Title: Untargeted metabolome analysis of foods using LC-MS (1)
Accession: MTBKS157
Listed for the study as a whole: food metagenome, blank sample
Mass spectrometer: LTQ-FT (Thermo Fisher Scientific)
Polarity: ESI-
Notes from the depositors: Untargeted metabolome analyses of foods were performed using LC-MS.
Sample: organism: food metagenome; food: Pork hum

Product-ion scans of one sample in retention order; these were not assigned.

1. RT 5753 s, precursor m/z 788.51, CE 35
ProductMz     norm. int.
769.77        0.039
752.69        0.048
751.39        0.079
750.51        0.082
742.21        0.039
526.40        0.240
508.34        0.076
466.38        0.028
465.47        0.031
464.64        0.031
458.27        0.590
457.25        0.559
456.25        0.387
455.00        0.048
454.26        0.025
443.31        0.026
329.28        0.410
327.55        0.039
324.95        0.021
279.32        1.000

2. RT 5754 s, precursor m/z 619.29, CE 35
ProductMz     norm. int.
585.26        0.033
441.31        0.105
440.31        0.608
439.30        0.256
333.18        0.027
317.27        0.068
316.20        0.234
315.15        0.525
305.30        0.215
304.38        1.000
303.34        0.557
260.38        0.131
259.37        0.047
243.07        0.036
242.11        0.101
241.11        0.433
223.14        0.049

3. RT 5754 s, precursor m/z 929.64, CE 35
ProductMz     norm. int.
911.38        0.510
897.50        0.130
893.49        0.831
884.55        0.167
870.61        0.962
861.21        0.099
849.69        1.000
833.26        0.147
831.77        0.044
821.21        0.442
789.49        0.129
778.84        0.080
766.71        0.031
695.60        0.073
679.43        0.170
670.18        0.281
669.37        0.076
585.51        0.082
546.20        0.263
464.37        0.469
452.68        0.068
442.29        0.055

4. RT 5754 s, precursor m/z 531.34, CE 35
ProductMz     norm. int.
514.34        0.056
513.41        1.000
496.25        0.293
495.33        0.054
366.37        0.107
334.38        0.068
333.34        0.243
331.28        0.021
327.08        0.031
284.99        0.045
275.19        0.051
267.14        0.032
258.07        0.021
257.10        0.123
242.92        0.037
164.01        0.031

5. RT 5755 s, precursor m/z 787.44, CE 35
ProductMz     norm. int.
751.55        0.101
750.51        0.066
749.55        0.068
748.41        0.042
464.36        0.053
457.28        0.319
456.29        1.000
455.38        0.103
454.13        0.100
441.38        0.022

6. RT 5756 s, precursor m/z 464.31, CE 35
ProductMz     norm. int.
422.47        0.022
421.34        0.039
404.36        0.548
403.37        1.000
139.94        0.031

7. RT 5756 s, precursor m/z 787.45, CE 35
ProductMz     norm. int.
751.58        0.072
750.57        0.072
749.59        0.050
748.57        0.058
464.40        0.022
457.22        0.329
456.25        1.000
455.41        0.162
454.27        0.101
441.28        0.030

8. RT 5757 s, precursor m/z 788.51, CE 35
ProductMz     norm. int.
770.49        0.030
752.49        0.096
751.56        0.132
750.51        0.219
749.49        0.107
742.29        0.054
665.57        0.037
526.44        0.139
464.40        0.049
458.20        0.824
457.25        1.000
456.24        0.940
455.39        0.108
454.42        0.057
443.20        0.056
442.32        0.033
329.32        0.352
311.25        0.025
279.23        0.617

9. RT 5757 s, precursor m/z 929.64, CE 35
ProductMz     norm. int.
912.22        0.481
911.41        0.800
893.17        1.000
890.95        0.059
879.38        0.093
870.62        0.945
866.33        0.094
849.80        0.052
838.71        0.076
831.56        0.287
817.48        0.078
773.18        0.153
747.36        0.175
735.47        0.071
668.21        0.194
659.27        0.798
657.47        0.134
643.16        0.578
586.32        0.076
410.50        0.251
325.22        0.151

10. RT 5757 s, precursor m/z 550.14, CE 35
ProductMz     norm. int.
532.32        0.072
531.18        0.054
514.29        0.369
513.24        0.021
506.22        0.025
505.10        0.073
465.41        0.119
464.49        0.211
454.23        1.000
219.92        0.609
201.86        0.190

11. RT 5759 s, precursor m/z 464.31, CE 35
ProductMz     norm. int.
421.31        0.029
404.38        0.289
403.36        1.000
140.00        0.027

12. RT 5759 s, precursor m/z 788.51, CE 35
ProductMz     norm. int.
752.57        0.109
751.64        0.155
750.61        0.158
749.46        0.075
526.37        0.112
508.26        0.078
465.55        0.050
464.85        0.068
458.19        0.767
457.25        0.692
456.22        0.661
329.33        0.452
279.35        1.000

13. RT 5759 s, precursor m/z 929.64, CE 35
ProductMz     norm. int.
893.65        0.293
877.63        0.322
870.19        0.535
854.76        0.108
849.66        1.000
843.61        0.102
825.77        0.137
796.35        0.200
791.38        0.113
720.28        0.644
619.37        0.075
615.24        0.125
594.28        0.181
585.51        0.452
571.24        0.068
565.43        0.281
508.37        0.102
464.44        0.917
461.07        0.137
440.65        0.055
425.63        0.102

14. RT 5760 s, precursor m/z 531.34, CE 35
ProductMz     norm. int.
514.14        0.032
513.39        1.000
496.20        0.253
495.24        0.029
366.40        0.122
334.34        0.080
333.32        0.141
275.22        0.043
257.98        0.025
257.15        0.125
243.01        0.023

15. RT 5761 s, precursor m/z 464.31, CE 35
ProductMz     norm. int.
421.31        0.031
404.35        0.274
403.36        1.000
140.02        0.024

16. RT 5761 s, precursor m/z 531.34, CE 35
ProductMz     norm. int.
514.22        0.042
513.41        1.000
496.30        0.160
495.36        0.049
366.29        0.099
334.44        0.082
333.34        0.151
284.95        0.021
275.16        0.035
267.15        0.024
257.22        0.149
242.94        0.030
164.09        0.022

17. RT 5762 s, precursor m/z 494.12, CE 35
ProductMz     norm. int.
479.15        0.052
477.39        0.027
476.09        0.027
475.31        0.036
458.19        0.598
457.21        0.340
456.24        1.000
455.19        0.192
255.32        0.032

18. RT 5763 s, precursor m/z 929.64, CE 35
ProductMz     norm. int.
912.28        0.230
900.54        0.605
880.23        0.305
871.24        1.000
850.91        0.283
843.89        0.434
842.07        0.198
830.40        0.428
788.63        0.132
631.18        0.699
623.41        0.582
619.15        0.148
579.02        0.223
464.50        0.096

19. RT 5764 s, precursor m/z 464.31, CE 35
ProductMz     norm. int.
449.42        0.079
422.47        0.024
405.35        0.268
404.39        1.000
403.54        0.182

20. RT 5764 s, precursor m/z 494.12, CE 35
ProductMz     norm. int.
479.29        0.036
476.11        0.025
475.37        0.027
458.31        0.647
457.26        0.442
456.25        1.000
455.32        0.289
450.37        0.021
255.39        0.020

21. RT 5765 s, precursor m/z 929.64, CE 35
ProductMz     norm. int.
892.49        1.000
888.05        0.155
883.90        0.385
873.89        0.276
832.88        0.089
761.42        0.080
735.48        0.070
630.59        0.123
620.43        0.252
619.55        0.134
545.32        0.176
473.60        0.121
465.56        0.116
464.80        0.215
429.24        0.159
427.16        0.331
404.30        0.149
403.45        0.080

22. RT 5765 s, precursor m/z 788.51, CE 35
ProductMz     norm. int.
771.27        0.028
753.39        0.032
751.41        0.039
750.61        0.031
527.45        0.058
526.35        0.246
508.45        0.084
465.57        0.080
459.35        0.129
458.24        0.342
457.22        0.132
456.14        0.106
434.44        0.021
357.25        0.036
330.32        0.076
329.27        0.379
327.49        0.027
311.35        0.021
280.29        0.251
279.27        1.000

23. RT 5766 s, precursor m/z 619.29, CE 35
ProductMz     norm. int.
440.31        0.118
439.29        0.450
333.16        0.034
316.15        0.029
315.10        0.428
304.32        0.214
303.30        1.000
259.30        0.091
242.11        0.030
241.02        0.241

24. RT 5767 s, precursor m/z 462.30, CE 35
ProductMz     norm. int.
447.32        0.135
445.48        0.125
444.60        0.045
443.68        0.034
427.17        0.028
426.11        0.081
419.46        0.051
417.72        0.029
401.39        1.000
373.25        0.059
265.28        0.287
209.03        0.022
196.08        0.981
152.97        0.059
139.96        0.069

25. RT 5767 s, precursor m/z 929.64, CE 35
ProductMz     norm. int.
913.58        0.359
912.02        0.407
895.65        0.107
894.95        0.480
894.30        0.186
874.36        0.129
871.59        0.776
856.58        0.105
850.55        1.000
840.29        0.092
765.76        0.190
660.87        0.170
652.61        0.453
648.54        0.142
642.26        0.262
621.74        0.542
532.56        0.325
510.52        0.082
465.03        0.079

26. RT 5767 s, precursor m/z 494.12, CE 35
ProductMz     norm. int.
479.17        0.032
477.34        0.024
476.31        0.023
475.46        0.056
458.19        0.763
457.24        0.344
456.25        1.000
455.20        0.152
448.37        0.020
436.51        0.033
296.24        0.040
255.23        0.024

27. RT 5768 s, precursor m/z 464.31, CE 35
ProductMz     norm. int.
449.35        0.074
422.38        0.045
405.35        0.239
404.40        1.000
403.40        0.170
140.04        0.022

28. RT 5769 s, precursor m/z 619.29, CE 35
ProductMz     norm. int.
440.37        0.066
439.29        0.499
316.12        0.035
315.09        0.400
304.35        0.148
303.30        1.000
259.22        0.102
241.10        0.244
223.10        0.033

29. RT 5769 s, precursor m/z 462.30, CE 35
ProductMz     norm. int.
447.30        0.134
445.41        0.069
443.95        0.027
443.17        0.055
427.29        0.022
426.18        0.080
419.52        0.068
401.36        0.783
265.36        0.289
223.92        0.023
196.10        1.000
153.00        0.025
139.90        0.049

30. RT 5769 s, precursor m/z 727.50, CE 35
ProductMz     norm. int.
709.51        0.083
708.89        0.120
691.30        0.100
681.22        1.000
680.41        0.346
668.73        0.058
667.27        0.129
646.60        0.050
642.17        0.089
611.58        0.190
607.49        0.172
581.64        0.072
563.47        0.092
540.52        0.103
539.50        0.125
457.15        0.057
455.52        0.098
449.32        0.054
447.32        0.079
431.40        0.102
391.09        0.082
369.09        0.222
359.05        0.051
337.08        0.164
329.41        0.128
313.35        0.062
311.19        0.075
304.75        0.053
295.36        0.475
294.56        0.160
293.18        0.264
283.13        0.068
280.99        0.063
279.23        0.118
277.34        0.395
233.22        0.059

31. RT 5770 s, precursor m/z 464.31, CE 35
ProductMz     norm. int.
449.37        0.118
422.41        0.025
405.33        0.409
404.39        1.000
403.52        0.175
139.94        0.028

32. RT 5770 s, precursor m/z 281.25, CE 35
ProductMz     norm. int.
281.24        0.072
266.23        0.104
265.19        0.210
264.44        0.089
263.26        1.000
254.24        0.021
253.26        0.201
251.11        0.051
245.94        0.733
244.94        0.413
243.88        0.323
239.34        0.565
237.90        0.094
237.17        0.340
223.13        0.087
219.22        0.022
212.36        0.051
209.97        0.028
187.11        0.033
183.96        0.031
145.11        0.020
95.09         0.031

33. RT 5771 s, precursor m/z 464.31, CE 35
ProductMz     norm. int.
421.41        0.031
404.30        0.054
403.32        1.000
139.99        0.025

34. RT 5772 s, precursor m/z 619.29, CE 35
ProductMz     norm. int.
439.32        0.544
315.15        0.464
303.24        1.000
259.27        0.120
241.06        0.251
223.02        0.040

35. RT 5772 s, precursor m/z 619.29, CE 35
ProductMz     norm. int.
440.25        0.102
439.26        0.546
333.22        0.027
316.03        0.032
315.07        0.559
304.34        0.284
303.29        1.000
260.27        0.024
259.24        0.140
241.02        0.351
223.06        0.022

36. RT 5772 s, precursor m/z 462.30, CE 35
ProductMz     norm. int.
447.30        0.142
445.56        0.050
443.55        0.046
426.28        0.029
419.47        0.027
418.32        0.032
401.32        1.000
265.36        0.224
196.01        0.975
152.88        0.032
139.94        0.069

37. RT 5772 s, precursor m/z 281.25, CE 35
ProductMz     norm. int.
280.99        0.082
266.16        0.035
265.22        0.181
264.52        0.398
263.15        1.000
261.16        0.030
253.99        0.049
253.08        0.055
246.06        0.798
245.00        0.088
243.96        0.189
242.79        0.045
240.45        0.021
239.17        0.745
237.89        0.201
237.15        0.425
225.10        0.076
222.87        0.032
212.31        0.026
209.11        0.033
152.75        0.026
95.01         0.031

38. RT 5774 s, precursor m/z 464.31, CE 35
ProductMz     norm. int.
421.42        0.026
404.43        0.042
403.34        1.000

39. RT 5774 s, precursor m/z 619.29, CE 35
ProductMz     norm. int.
439.32        0.441
333.21        0.022
315.09        0.313
303.29        1.000
259.32        0.078
241.04        0.191
223.08        0.040

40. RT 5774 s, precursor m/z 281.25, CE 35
ProductMz     norm. int.
280.86        0.057
267.11        0.050
265.89        0.087
265.10        0.487
263.92        0.047
263.27        1.000
253.25        0.104
245.93        0.668
245.18        0.156
243.90        0.577
239.21        0.657
237.87        0.181
237.15        0.690
234.91        0.077
225.16        0.029
223.03        0.071
211.30        0.055
200.93        0.035
192.72        0.033
167.22        0.029
155.28        0.040
150.94        0.106
